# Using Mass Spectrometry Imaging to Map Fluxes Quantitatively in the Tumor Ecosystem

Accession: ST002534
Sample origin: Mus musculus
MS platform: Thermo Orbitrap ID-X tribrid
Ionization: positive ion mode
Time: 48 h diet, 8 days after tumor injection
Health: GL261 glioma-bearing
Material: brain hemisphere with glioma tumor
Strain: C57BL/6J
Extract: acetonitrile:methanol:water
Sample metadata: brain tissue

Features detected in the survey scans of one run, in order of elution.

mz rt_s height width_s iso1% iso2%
174.077 632 1.8e3 29 - -
87.044 634 9.5e3 27 - -
236.934 634 6.3e3 12 - -
194.117 634 3.0e3 65 - -
460.837 634 2.8e3 10 - -
200.957 634 2.6e3 41 - -
454.829 634 2.5e3 10 - -
214.143 634 1.8e3 37 - -
100.112 636 2.9e4 29 - -
112.051 636 1.2e4 16 - -
100.076 636 7.3e3 59 - -
184.073 636 6.0e3 65 - -
100.111 636 4.7e3 29 - -
163.133 636 4.4e3 74 - -
151.061 636 4.3e3 12 - -
124.039 636 3.3e3 25 - -
111.080 636 2.8e3 27 - -
770.809 636 2.7e3 63 - -
160.097 636 1.9e3 20 - -
136.076 636 1.7e3 10 - -
420.888 636 1.3e3 16 - -
416.873 638 3.7e4 237 - -
123.100 638 5.9e3 37 - -
86.060 638 5.1e3 10 - -
100.024 638 3.4e3 20 - -
217.998 638 2.0e3 14 - -
277.926 638 1.9e3 20 - -
184.181 638 1.6e3 16 - -
132.077 640 6.3e3 29 - -
132.102 640 5.8e3 14 - -
123.080 640 4.4e3 18 - -
113.071 640 3.9e3 63 - -
126.066 640 3.7e3 82 - -
139.050 640 3.5e3 147 - -
151.096 640 3.4e3 20 - -
124.087 640 2.4e3 16 - -
133.063 640 2.0e3 18 - -
193.133 640 1.9e3 45 - -
352.928 642 4.0e4 65 - -
494.851 642 5.7e3 186 - -
